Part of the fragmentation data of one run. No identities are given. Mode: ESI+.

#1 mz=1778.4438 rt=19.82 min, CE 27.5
# W [<8%]
124.2297, 176.4697, 206.3475, 302.8852, 497.4066, 596.4814, 623.5065, 646.4930, 715.0456, 802.5052, 1040.9736, 1508.6466, 1565.0476
# M [8-33%]
573.4923, 595.4747, 599.5098, 621.4891, 622.4899, 643.4722, 645.4944, 647.5071, 849.6987, 876.7217, 951.7343, 952.7493
# S [>33%]
875.7131, 925.7289, 926.7310

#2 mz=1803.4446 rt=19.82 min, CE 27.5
# W [<8%]
154.1469
# M [8-33%]
189.9373, 266.7965, 337.7386, 359.0368, 445.6663, 621.4887, 645.4900, 647.5046, 648.0448, 671.5115, 849.7061, 875.7322, 900.7130, 949.7233, 950.7316, 1188.2888
# S [>33%]
899.7193, 925.7279, 926.7351, 975.7375, 976.7519

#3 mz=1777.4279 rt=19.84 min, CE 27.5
# S [>33%]
142.8728, 159.9864, 185.5227, 198.6507, 202.2394, 899.7260, 949.7249, 1539.9028

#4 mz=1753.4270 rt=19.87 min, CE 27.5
# M [8-33%]
222.7332, 234.4576, 256.2601, 265.0844, 266.0040, 283.8593, 449.4844, 450.1382, 576.5161, 595.4730, 601.5159, 677.0438, 876.7159
# S [>33%]
599.5112, 600.5111, 621.4852, 849.6948, 875.7131, 899.7093, 900.7229, 901.7330, 925.7294, 926.7363

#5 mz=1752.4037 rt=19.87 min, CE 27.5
# W [<8%]
143.8609, 163.3336
# M [8-33%]
123.1168, 150.8781, 230.1937, 241.0773, 270.7473, 406.2295, 560.8369, 574.4971, 601.5143, 643.4620, 842.1216, 849.6951, 873.7110, 901.7285, 1136.5017, 1594.9321
# S [>33%]
573.4938, 599.5058, 600.5103, 899.7152, 925.7377

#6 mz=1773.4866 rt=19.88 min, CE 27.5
# M [8-33%]
135.1171, 303.9434, 364.5978
# S [>33%]
549.4893, 599.5089

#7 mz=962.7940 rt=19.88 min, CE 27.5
# M [8-33%]
82.9452, 91.9471, 210.2241, 429.8838, 492.4445, 522.2204, 647.1889, 902.7311, 919.1743
# S [>33%]
91.9521

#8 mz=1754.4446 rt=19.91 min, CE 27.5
# W [<8%]
303.2321, 573.4899, 596.4740, 779.4008, 875.5432, 1094.4961
# M [8-33%]
595.4692, 599.5038, 600.5094, 622.4894
# S [>33%]
621.4879, 875.7120, 876.7164, 901.7288, 902.7312

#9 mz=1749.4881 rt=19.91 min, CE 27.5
# W [<8%]
121.1013, 123.1167, 133.1021, 135.1167, 135.7989, 150.7366, 175.1484, 180.5947, 308.8784, 401.8290, 436.1071
# M [8-33%]
263.2390
# S [>33%]
573.4894, 599.5067

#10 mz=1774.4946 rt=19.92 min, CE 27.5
# W [<8%]
123.1169, 127.1862, 131.7925, 140.3224, 161.1321
# M [8-33%]
133.1018, 223.9939, 263.2379, 520.2913, 549.4857, 600.5154, 664.7257
# S [>33%]
599.5054

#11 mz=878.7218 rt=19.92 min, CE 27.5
# M [8-33%]
67.0548, 90.1033, 91.9526, 95.0858, 109.1016, 135.1171, 175.0023, 294.2877, 463.3885
# S [>33%]
878.7230

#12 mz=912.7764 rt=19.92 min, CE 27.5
# M [8-33%]
402.8264, 444.8042, 867.3862
# S [>33%]
91.9515

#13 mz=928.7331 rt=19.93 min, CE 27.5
# M [8-33%]
316.6640, 388.9085, 709.1252
# S [>33%]
91.9494, 928.7399

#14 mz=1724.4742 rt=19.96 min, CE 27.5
# M [8-33%]
128.9134, 135.1159, 221.6721, 269.2642, 318.7354, 380.1118, 523.8976, 575.5125, 703.1368, 961.0751, 1255.6808, 1722.6725
# S [>33%]
547.4738, 573.4926, 576.5114, 599.5087, 1671.4768

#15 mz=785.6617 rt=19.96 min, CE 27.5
# M [8-33%]
91.9480, 91.9533, 136.1632, 184.0746, 224.2301, 353.2527, 362.7088, 585.4846
# S [>33%]
785.6621

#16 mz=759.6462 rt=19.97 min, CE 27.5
# M [8-33%]
185.0778, 244.9445, 360.0121, 460.7835, 500.7492
# S [>33%]
91.9500, 184.0746, 759.6462

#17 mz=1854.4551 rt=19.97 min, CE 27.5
# W [<8%]
136.9789, 151.7000, 152.1048, 165.9323, 228.6576
# M [8-33%]
351.2304, 623.5037, 647.5100, 669.4878, 671.4927
# S [>33%]
925.7303, 951.7465

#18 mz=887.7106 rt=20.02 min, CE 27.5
# M [8-33%]
333.7229, 354.6755, 450.7902, 708.0463
# S [>33%]
91.9534, 642.6937, 887.7043

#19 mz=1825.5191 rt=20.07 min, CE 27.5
# M [8-33%]
130.0621, 131.0858, 133.1017, 135.1167, 145.1017, 147.1168, 149.1326, 165.8232, 175.1499, 203.1798, 212.0362, 221.1382, 239.6453, 575.5070, 740.5244, 1118.1206, 1582.8002
# S [>33%]
339.2900, 597.4969, 599.5062, 601.5239, 625.5223

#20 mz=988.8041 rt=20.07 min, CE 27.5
# M [8-33%]
442.8176, 472.3411
# S [>33%]
91.9478, 91.9540, 278.6988, 617.3500, 891.6730

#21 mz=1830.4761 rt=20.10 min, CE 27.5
# W [<8%]
144.6141, 157.6862, 172.2848, 412.2914, 544.4235, 575.5019, 597.4908, 599.5103, 621.4890, 623.5071, 625.5236, 670.4947, 735.6921, 748.7695, 928.7402, 1024.6014, 1318.1451
# M [8-33%]
645.4835, 647.5076, 648.5068, 669.4909, 671.5029, 902.7346, 925.7352, 926.7339, 927.7462, 977.7617, 978.7774
# S [>33%]
901.7283, 951.7439, 952.7499

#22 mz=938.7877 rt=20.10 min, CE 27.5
# S [>33%]
91.9499, 98.4697, 111.1614, 137.0957, 148.7038, 273.5183, 382.5353, 470.9630

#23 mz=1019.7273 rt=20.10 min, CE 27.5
# M [8-33%]
82.0833, 91.9557, 134.1446, 336.8149, 657.1994, 657.3106, 898.8651, 910.0923, 1006.7952
# S [>33%]
91.9493, 951.7476

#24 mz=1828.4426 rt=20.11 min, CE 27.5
# M [8-33%]
136.4391, 153.4951, 182.7803, 727.3165, 1541.4581, 1659.7418
# S [>33%]
925.7247

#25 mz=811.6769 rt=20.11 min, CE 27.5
# M [8-33%]
107.8812, 127.1666, 236.2372, 280.7374, 347.7017, 411.2435, 563.9941, 580.5594, 674.0958, 759.3181
# S [>33%]
91.9475, 91.9537, 184.0740, 811.6762

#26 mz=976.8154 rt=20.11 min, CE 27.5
# M [8-33%]
76.9281, 81.0701, 162.8787, 732.8029, 960.7230
# S [>33%]
91.9515

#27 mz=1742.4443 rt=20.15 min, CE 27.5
# M [8-33%]
125.5482, 429.0566, 679.0029, 833.9892, 889.7325
# S [>33%]
863.7200, 901.7270, 902.7416

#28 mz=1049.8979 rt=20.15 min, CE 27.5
# W [<8%]
75.9710, 86.0969, 91.9483, 91.9543, 125.0003, 204.1114, 272.8621, 311.3180, 434.7307, 479.3233, 779.5056
# S [>33%]
184.0740

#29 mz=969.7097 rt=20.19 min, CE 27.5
# W [<8%]
95.0862, 212.0581, 621.4809, 781.0856, 805.4531
# M [8-33%]
91.9527, 575.5043, 597.4844, 645.4916
# S [>33%]
901.7291

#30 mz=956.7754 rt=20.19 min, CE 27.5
# S [>33%]
67.0548, 79.0544, 91.9530, 105.0703, 119.0852, 133.1133, 147.1171, 149.1794, 162.1526, 255.2355, 308.7227, 309.1914, 339.2917, 428.4272, 515.7792, 857.9318, 947.7407, 956.7827

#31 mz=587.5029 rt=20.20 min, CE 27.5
# S [>33%]
57.0704, 67.0547, 69.0704, 81.0703, 91.9528, 95.0864, 164.8792, 202.9801, 326.2190, 428.6761, 435.4239, 476.9386, 544.8558

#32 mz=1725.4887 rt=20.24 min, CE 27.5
# M [8-33%]
119.0856, 121.1011, 123.1167, 133.1009, 135.1171, 147.1172, 149.1320, 163.1478, 175.1493, 185.1328, 263.2372, 265.2534, 269.2274, 287.2375, 313.2746, 337.2754, 339.2904, 522.4618, 547.4720, 548.4754, 549.4908, 576.5114, 599.5019, 603.5392, 623.5059, 624.5087, 625.5223, 626.5189, 856.4518, 969.1495, 1197.7410
# S [>33%]
203.1802, 521.4567, 575.5037, 601.5232, 602.5239

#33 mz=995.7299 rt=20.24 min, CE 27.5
# W [<8%]
73.9143, 91.9548, 95.0863, 252.1124, 392.4626
# M [8-33%]
91.9496, 327.2319, 339.2856, 623.5050, 645.4839, 647.5034
# S [>33%]
927.7431

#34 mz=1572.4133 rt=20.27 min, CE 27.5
# W [<8%]
121.1009, 135.1170, 137.1328, 211.2056, 237.2214, 239.2379, 247.2435, 250.9562, 576.5074, 647.4137, 817.4250, 824.9604, 1014.9545, 1509.4680
# M [8-33%]
109.1009, 123.1168, 183.1749, 265.2536, 467.4119, 496.4425, 523.4750, 524.4773, 547.4756, 548.4794, 550.4932, 551.5027, 552.5116, 575.5069, 578.5230, 603.5370, 604.5429
# S [>33%]
495.4422, 521.4579, 522.4622, 549.4888, 577.5193

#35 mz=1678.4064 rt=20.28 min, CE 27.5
# W [<8%]
121.1013, 123.1171, 135.1164, 137.1329, 237.2233, 337.2751, 437.2997, 500.4654, 521.4600, 523.4687, 547.4771, 548.4799, 573.4915, 577.5131, 603.5327, 619.4745, 621.4914, 773.6709, 901.9105, 927.9230, 1240.5322, 1277.1084
# M [8-33%]
549.4891, 550.4941, 574.4983, 575.5037, 576.5114, 597.4937, 601.5229, 602.5223, 623.5034, 645.4899, 647.5099, 799.6852
# S [>33%]
901.7282, 927.7441

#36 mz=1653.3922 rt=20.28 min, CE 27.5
# W [<8%]
121.1009, 123.1175, 135.1157, 196.9929, 547.8252, 550.4905, 551.5011, 574.4935, 578.5199, 603.5264, 621.4918, 646.4975, 774.6675, 799.6942, 851.7176, 876.7098, 877.7298, 973.0828
# M [8-33%]
549.4885, 575.5042, 576.5091, 597.4897, 602.5300, 645.4899
# S [>33%]
901.7277, 902.7311

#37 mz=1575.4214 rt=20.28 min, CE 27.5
# M [8-33%]
182.5857, 198.5816, 223.2552, 288.2711
# S [>33%]
193.7615, 212.6100, 254.4625, 281.1125, 522.4575, 551.5015, 799.6899, 825.6987, 1211.4215, 1215.2351, 1267.9746

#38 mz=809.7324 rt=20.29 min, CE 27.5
# M [8-33%]
123.8971, 139.8722, 277.7453
# S [>33%]
59.0609, 91.9531, 363.0211

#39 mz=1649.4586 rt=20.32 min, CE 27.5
# W [<8%]
151.1487, 183.1762, 239.2373, 245.2280, 496.4474, 578.5278, 603.5405, 1513.1658
# M [8-33%]
121.1012, 123.1166, 135.1167, 137.1324, 149.1326, 163.1484, 211.2057, 237.2215, 263.2371, 265.2535, 339.2909, 495.4453, 522.4629, 523.4714, 524.4763, 548.4775, 574.4911, 577.5220, 599.5071
# S [>33%]
521.4580, 547.4732, 549.4894, 550.4939, 573.4893, 575.5055, 576.5067, 601.5211, 602.5208

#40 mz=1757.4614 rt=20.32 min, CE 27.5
# W [<8%]
123.1165, 265.9263, 283.4268, 327.2306, 337.2700, 339.2904, 402.4875, 573.4896, 595.4742, 599.5094, 608.4012, 621.4901, 625.5174, 646.4907, 648.5057, 673.5205, 826.7072, 903.7471
# M [8-33%]
575.5037, 597.4857, 601.5201, 602.5270, 623.5022, 624.5082, 645.4885, 647.5042, 852.7140, 878.7298, 953.7630, 954.7714
# S [>33%]
851.7092, 877.7299, 901.7264, 902.7352, 927.7465, 928.7477

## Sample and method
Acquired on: Thermo Q Exactive Orbitrap
Run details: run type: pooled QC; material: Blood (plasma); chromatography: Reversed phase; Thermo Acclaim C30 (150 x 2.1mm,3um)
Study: Diet modulates the protective effects of dimethyl fumarate mediated by the immunometabolic neutrophil receptor HCA2 - Lipidomics
Accession: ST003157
